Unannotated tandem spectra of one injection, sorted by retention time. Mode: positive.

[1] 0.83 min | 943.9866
943.9916 ... 100%, 866.7811 ... 37%, 706.0251 ... 34%, 822.4314 ... 34%, 436.0858 ... 31%, 795.6719 ... 29%, 702.4230 ... 28%, 117.9935 ... 27%, 317.1375 ... 25%, 927.7923 ... 25%, 357.9263 ... 20%, 469.8618 ... 20%, 323.1844 ... 16%, 822.7625 ... 13%, 778.0689 ... 12%, 586.3768 ... 12%, 504.5668 ... 11%

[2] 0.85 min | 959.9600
959.9703 ... 100%, 750.4642 ... 41%, 690.6612 ... 31%, 175.1160 ... 29%, 164.9181 ... 29%, 579.9692 ... 28%, 528.8273 ... 26%, 615.5609 ... 25%, 805.0798 ... 25%, 702.7598 ... 24%, 201.7596 ... 21%, 774.3250 ... 20%, 503.0829 ... 18%, 426.8742 ... 17%, 419.0684 ... 9%, 936.0298 ... 9%, 442.7563 ... 8%, 689.9291 ... 8%, 755.0785 ... 8%, 948.5176 ... 6%

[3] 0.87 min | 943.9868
943.9960 ... 100%, 635.3762 ... 30%, 805.3792 ... 26%, 772.5151 ... 20%, 696.6002 ... 19%, 786.0829 ... 19%, 691.5193 ... 18%, 922.0046 ... 18%, 710.8503 ... 16%, 265.0317 ... 16%, 409.1779 ... 15%, 487.5578 ... 15%, 482.9718 ... 14%, 544.4152 ... 14%, 661.2250 ... 14%, 769.7240 ... 14%, 423.0421 ... 14%, 592.1011 ... 14%, 634.6239 ... 14%, 939.5590 ... 14%, 480.9138 ... 12%, 599.0031 ... 11%

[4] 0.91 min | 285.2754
257.2521 ... 100%, 243.2375 ... 81%, 219.2127 ... 76%, 265.1455 ... 53%, 164.9158 ... 51%, 144.9702 ... 48%, 283.1498 ... 43%, 283.1224 ... 40%, 195.1542 ... 39%, 276.0904 ... 38%, 113.0628 ... 37%, 109.1045 ... 36%, 248.2395 ... 36%, 140.1510 ... 34%, 157.1224 ... 34%, 110.0713 ... 33%, 223.9665 ... 32%, 261.2482 ... 32%, 185.1648 ... 31%, 237.2242 ... 31%, 150.1365 ... 29%, 196.0199 ... 29%

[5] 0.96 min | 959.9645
959.9756 ... 100%, 703.3464 ... 43%, 249.0605 ... 41%, 678.9225 ... 41%, 745.3595 ... 39%, 791.3884 ... 36%, 235.0496 ... 35%, 492.0071 ... 35%, 579.9938 ... 35%, 227.0869 ... 32%, 859.4018 ... 32%, 883.7567 ... 32%, 306.8481 ... 30%, 792.4805 ... 29%, 909.0278 ... 28%, 478.8216 ... 26%, 719.2707 ... 26%, 918.6846 ... 26%, 464.1285 ... 25%, 728.3091 ... 25%, 776.8645 ... 24%, 637.8627 ... 23%

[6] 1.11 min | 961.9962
959.9479 ... 100%, 329.2374 ... 32%, 811.3149 ... 31%, 793.0959 ... 30%, 769.5637 ... 28%, 738.9172 ... 26%, 756.4955 ... 25%, 961.9916 ... 25%, 667.0823 ... 23%, 943.9930 ... 22%, 800.2754 ... 16%, 893.3429 ... 14%, 408.6867 ... 5%, 590.6248 ... 5%

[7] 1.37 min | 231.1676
231.1673 ... 100%, 116.0551 ... 48%, 116.0730 ... 46%, 183.1137 ... 43%, 169.0794 ... 38%, 210.0010 ... 38%, 118.0864 ... 32%, 211.1534 ... 32%, 132.1030 ... 31%, 226.8557 ... 27%, 168.9217 ... 24%, 229.1570 ... 18%, 185.0535 ... 10%

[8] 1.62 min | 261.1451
244.1151 ... 100%, 132.1017 ... 82%, 133.1084 ... 57%, 223.0864 ... 56%, 116.0686 ... 54%, 130.0453 ... 53%, 234.9428 ... 52%, 198.1087 ... 51%, 144.0776 ... 50%, 259.1165 ... 50%, 95.0817 ... 47%, 118.0584 ... 45%, 150.0557 ... 45%, 205.1409 ... 44%, 232.1809 ... 39%, 124.0095 ... 37%, 239.0023 ... 37%, 243.1401 ... 34%, 188.0685 ... 29%, 165.0384 ... 18%, 163.1391 ... 11%

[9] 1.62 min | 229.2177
183.1162 ... 100%, 185.1295 ... 50%, 116.0065 ... 44%, 116.0712 ... 41%, 227.0840 ... 41%, 107.0931 ... 40%, 118.0822 ... 38%, 191.1792 ... 38%, 139.1138 ... 37%, 185.0483 ... 37%, 128.9131 ... 36%, 141.9616 ... 36%, 211.1044 ... 31%, 124.9376 ... 30%, 132.1054 ... 30%, 193.1270 ... 28%, 151.1135 ... 27%, 162.9662 ... 25%, 209.1915 ... 23%, 103.0658 ... 15%, 183.1741 ... 14%

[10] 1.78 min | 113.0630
96.0768 ... 100%

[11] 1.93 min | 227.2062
116.0695 ... 100%, 183.1131 ... 83%, 103.0819 ... 41%, 189.9947 ... 36%, 183.0930 ... 35%, 184.1232 ... 34%, 118.0875 ... 33%, 191.1844 ... 33%, 209.1509 ... 32%, 144.9244 ... 29%, 145.9517 ... 27%, 186.9563 ... 24%, 135.1121 ... 23%, 207.9868 ... 20%, 97.8810 ... 16%, 117.8983 ... 11%

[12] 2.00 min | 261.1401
132.0990 ... 100%, 261.1399 ... 64%, 244.1228 ... 39%, 234.1625 ... 31%, 144.0824 ... 30%, 244.0193 ... 26%, 129.1732 ... 25%, 240.1792 ... 25%, 130.0660 ... 24%, 215.1403 ... 23%, 243.1309 ... 23%, 216.1135 ... 22%, 243.2333 ... 20%, 245.0931 ... 20%, 198.1070 ... 20%, 117.0550 ... 19%, 124.0760 ... 19%, 219.9310 ... 19%, 149.0654 ... 18%, 136.9229 ... 14%, 132.1718 ... 10%, 162.0402 ... 7%

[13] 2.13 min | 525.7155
525.7136 ... 100%, 520.0632 ... 88%, 512.2136 ... 82%, 204.1217 ... 77%, 523.6232 ... 77%, 491.5570 ... 74%, 458.8781 ... 73%, 513.8410 ... 69%, 440.7031 ... 66%, 352.1324 ... 65%, 214.2479 ... 63%, 522.1896 ... 63%, 402.1113 ... 62%, 467.1994 ... 62%, 523.2544 ... 61%, 289.0946 ... 59%, 516.2395 ... 58%, 523.8692 ... 55%, 465.0981 ... 54%, 296.9920 ... 53%, 386.1372 ... 51%, 440.8033 ... 49%

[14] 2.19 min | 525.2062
525.2075 ... 100%, 518.8381 ... 25%, 472.0817 ... 25%, 518.4891 ... 24%, 522.9991 ... 23%, 375.1559 ... 22%, 409.1822 ... 22%, 394.7180 ... 20%, 419.1991 ... 20%, 327.1573 ... 20%, 432.2122 ... 20%, 521.7664 ... 20%, 110.0691 ... 19%, 383.8018 ... 19%, 505.2149 ... 19%, 516.5875 ... 19%, 491.7024 ... 19%, 411.6538 ... 18%, 514.1746 ... 18%, 450.2215 ... 17%, 451.1849 ... 17%, 456.5529 ... 17%

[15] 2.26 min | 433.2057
398.8572 ... 100%, 246.1361 ... 95%, 317.1091 ... 95%, 162.0199 ... 93%, 120.0760 ... 87%, 167.0234 ... 85%, 190.0636 ... 78%, 232.1294 ... 78%, 275.1255 ... 76%, 166.0807 ... 71%, 220.1376 ... 71%, 275.1651 ... 69%, 340.1612 ... 69%, 408.4661 ... 69%, 182.1170 ... 65%, 273.1516 ... 65%, 285.1992 ... 64%, 326.1646 ... 64%, 339.2184 ... 62%, 431.2793 ... 60%, 413.1738 ... 55%, 393.1460 ... 53%

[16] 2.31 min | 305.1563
305.1562 ... 100%, 219.9458 ... 23%, 303.2917 ... 23%, 144.0824 ... 21%, 199.1055 ... 21%, 132.0773 ... 21%, 143.0736 ... 21%, 265.1163 ... 21%, 130.0705 ... 18%, 142.0518 ... 16%, 228.1650 ... 16%, 114.0873 ... 16%, 188.0701 ... 16%, 285.1791 ... 16%, 303.1115 ... 16%, 197.0104 ... 14%, 211.1392 ... 14%, 265.9109 ... 14%, 205.0964 ... 14%, 206.1056 ... 14%, 173.1229 ... 14%, 173.0417 ... 13%

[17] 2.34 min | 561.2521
561.2580 ... 100%, 557.9144 ... 57%, 559.5845 ... 55%, 489.7403 ... 54%, 521.8981 ... 53%, 460.1833 ... 52%, 558.7515 ... 51%, 497.2522 ... 50%, 530.7426 ... 49%, 550.3105 ... 48%, 559.2785 ... 47%, 441.2377 ... 45%, 559.3561 ... 43%, 285.1317 ... 42%, 542.9304 ... 40%, 438.0410 ... 38%, 503.1680 ... 38%, 465.2008 ... 37%, 347.1786 ... 35%, 475.2133 ... 35%, 526.4731 ... 34%, 504.1954 ... 32%

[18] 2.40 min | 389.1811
389.1773 ... 100%, 261.1226 ... 31%, 387.2155 ... 31%, 174.1797 ... 29%, 341.9289 ... 29%, 330.8649 ... 29%, 258.9402 ... 27%, 387.1585 ... 27%, 363.2133 ... 24%, 150.0291 ... 23%, 324.0400 ... 23%, 313.2188 ... 22%, 348.8309 ... 21%, 368.2337 ... 21%, 257.1115 ... 20%, 335.6901 ... 20%, 386.2348 ... 20%, 120.0868 ... 20%, 201.1247 ... 20%, 133.0932 ... 19%, 253.0649 ... 19%, 277.1164 ... 18%

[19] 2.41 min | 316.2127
316.2135 ... 100%, 265.3171 ... 85%, 157.1370 ... 79%, 297.1593 ... 79%, 300.7492 ... 79%, 159.0894 ... 71%, 199.1419 ... 67%, 280.0730 ... 65%, 306.0916 ... 64%, 102.0967 ... 62%, 139.0409 ... 62%, 159.1158 ... 62%, 215.1431 ... 58%, 186.1382 ... 57%, 188.0821 ... 57%, 146.0649 ... 56%, 194.1572 ... 54%, 251.1467 ... 54%, 205.0952 ... 49%, 264.0769 ... 49%, 167.0774 ... 47%, 255.1207 ... 47%

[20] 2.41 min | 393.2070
393.2085 ... 100%, 120.0825 ... 49%, 243.1369 ... 35%, 327.1681 ... 30%, 155.0163 ... 28%, 390.1837 ... 28%, 187.0708 ... 27%, 257.1019 ... 27%, 275.1848 ... 26%, 287.7458 ... 26%, 245.1827 ... 25%, 262.1270 ... 25%, 353.1937 ... 24%, 267.1487 ... 23%, 328.1408 ... 23%, 354.1931 ... 23%, 138.0757 ... 23%, 205.1038 ... 23%, 261.1528 ... 22%, 345.1272 ... 21%, 361.2020 ... 21%, 377.1052 ... 21%

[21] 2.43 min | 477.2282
477.2349 ... 100%, 347.1157 ... 33%, 443.7457 ... 29%, 386.8336 ... 27%, 414.2303 ... 27%, 342.2051 ... 26%, 346.6560 ... 24%, 116.0686 ... 23%, 475.2250 ... 23%, 215.0935 ... 23%, 217.1328 ... 23%, 180.1107 ... 21%, 475.3437 ... 21%, 188.1176 ... 21%, 457.2325 ... 20%, 193.0551 ... 20%, 356.1774 ... 19%, 201.1157 ... 19%, 197.1276 ... 18%, 287.1283 ... 18%, 311.1125 ... 18%, 130.0614 ... 18%

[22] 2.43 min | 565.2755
565.2837 ... 100%, 147.0784 ... 22%, 563.0034 ... 22%, 510.8270 ... 22%, 424.2305 ... 22%, 529.5146 ... 21%, 537.5921 ... 20%, 530.4493 ... 20%, 233.0976 ... 19%, 291.2847 ... 19%, 519.2146 ... 19%, 563.2914 ... 18%, 461.5208 ... 17%, 286.0232 ... 16%, 307.1547 ... 16%, 478.2860 ... 16%, 492.7357 ... 16%, 563.6127 ... 16%, 503.1995 ... 15%, 292.1311 ... 15%, 445.0506 ... 15%, 334.1494 ... 14%

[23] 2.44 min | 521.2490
521.2567 ... 100%, 516.9088 ... 46%, 519.6274 ... 42%, 511.4930 ... 40%, 435.2340 ... 37%, 518.6570 ... 36%, 480.4997 ... 35%, 512.1909 ... 35%, 340.1904 ... 35%, 215.1023 ... 33%, 518.7521 ... 33%, 518.2614 ... 33%, 282.0216 ... 32%, 497.5587 ... 29%, 213.0899 ... 29%, 514.2515 ... 29%, 279.1212 ... 28%, 450.0020 ... 28%, 498.4958 ... 28%, 507.5036 ... 28%, 227.1228 ... 28%, 490.7188 ... 28%

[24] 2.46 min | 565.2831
565.2825 ... 100%, 562.2477 ... 87%, 551.6653 ... 68%, 263.1204 ... 67%, 562.5640 ... 63%, 180.1080 ... 59%, 183.1120 ... 59%, 300.0696 ... 56%, 540.4661 ... 55%, 124.9954 ... 54%, 288.1510 ... 51%, 563.2865 ... 51%, 446.6684 ... 49%, 536.4988 ... 49%, 478.0116 ... 48%, 525.2272 ... 48%, 376.1703 ... 47%, 147.0769 ... 46%, 434.1051 ... 44%, 422.0277 ... 43%, 227.0268 ... 41%, 125.0822 ... 40%

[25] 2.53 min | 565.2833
565.2790 ... 100%, 562.6921 ... 20%, 140.0827 ... 20%, 563.7502 ... 19%, 112.9274 ... 18%, 340.1743 ... 18%, 562.2589 ... 16%, 536.2551 ... 16%, 175.1189 ... 15%, 199.1505 ... 15%, 541.3045 ... 15%, 288.0973 ... 14%, 346.0933 ... 14%, 547.3411 ... 14%, 222.0436 ... 13%, 252.0466 ... 13%, 315.1697 ... 13%, 201.1243 ... 12%, 337.0958 ... 12%, 457.1830 ... 12%, 298.0255 ... 12%, 562.0739 ... 11%

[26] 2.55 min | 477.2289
477.2274 ... 100%, 439.2001 ... 16%, 461.2430 ... 14%, 377.1710 ... 12%, 217.0713 ... 12%, 364.1889 ... 12%, 474.3116 ... 12%, 222.0790 ... 12%, 458.2088 ... 12%, 422.7560 ... 11%, 444.5133 ... 11%, 295.1905 ... 11%, 387.7462 ... 11%, 362.1824 ... 11%, 198.0873 ... 10%, 410.2176 ... 10%, 310.0882 ... 10%, 382.2593 ... 10%, 120.1523 ... 10%, 410.1692 ... 10%, 265.1487 ... 10%, 372.6928 ... 10%

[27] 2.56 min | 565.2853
565.2867 ... 100%, 515.7827 ... 30%, 290.0631 ... 27%, 285.1353 ... 25%, 506.2893 ... 25%, 562.8712 ... 24%, 429.2300 ... 23%, 480.0592 ... 23%, 517.7282 ... 23%, 273.1417 ... 21%, 442.6906 ... 21%, 182.0847 ... 21%, 380.3006 ... 21%, 563.3057 ... 21%, 133.0289 ... 20%, 244.1404 ... 19%, 562.6351 ... 19%, 334.1603 ... 18%, 385.1639 ... 18%, 467.1434 ... 18%, 320.2428 ... 17%, 344.2257 ... 17%

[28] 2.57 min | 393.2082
393.2087 ... 100%, 391.0568 ... 19%, 165.0178 ... 18%, 290.0121 ... 17%, 309.8567 ... 17%, 251.1591 ... 17%, 136.0739 ... 16%, 364.7054 ... 16%, 225.0727 ... 15%, 377.2171 ... 15%, 261.1257 ... 15%, 391.2024 ... 14%, 391.6946 ... 14%, 170.9715 ... 13%, 286.1509 ... 13%, 265.1451 ... 13%, 299.0911 ... 12%, 171.0991 ... 12%, 278.1642 ... 12%, 328.2740 ... 12%, 342.7979 ... 12%, 158.0292 ... 11%

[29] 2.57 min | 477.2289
477.2295 ... 100%, 475.0006 ... 18%, 456.2423 ... 18%, 159.1169 ... 15%, 454.3567 ... 15%, 157.7991 ... 15%, 390.2189 ... 15%, 434.8310 ... 15%, 245.0834 ... 15%, 344.1442 ... 14%, 134.0892 ... 14%, 239.0914 ... 14%, 302.1140 ... 14%, 461.9396 ... 14%, 469.3912 ... 13%, 223.9633 ... 13%, 388.3850 ... 13%, 427.7012 ... 13%, 437.2790 ... 13%, 226.0920 ... 12%, 265.0998 ... 12%, 159.0943 ... 12%

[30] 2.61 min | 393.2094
393.2101 ... 100%, 198.8977 ... 8%, 388.9936 ... 8%, 367.2377 ... 8%, 385.1952 ... 8%, 309.1532 ... 8%, 366.9136 ... 7%, 132.1077 ... 7%, 310.6809 ... 7%, 340.8333 ... 7%, 292.1142 ... 6%, 245.1398 ... 6%, 391.2100 ... 6%, 211.1478 ... 6%, 276.1003 ... 6%, 120.0775 ... 6%, 248.1499 ... 6%, 368.1995 ... 6%, 135.0706 ... 6%, 334.3096 ... 6%, 225.9008 ... 5%, 279.1678 ... 5%

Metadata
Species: Homo sapiens
Instrument: maXis
Preparation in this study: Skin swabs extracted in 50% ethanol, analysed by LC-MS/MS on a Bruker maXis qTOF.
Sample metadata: time: day 7; material: facial skin swab
Study: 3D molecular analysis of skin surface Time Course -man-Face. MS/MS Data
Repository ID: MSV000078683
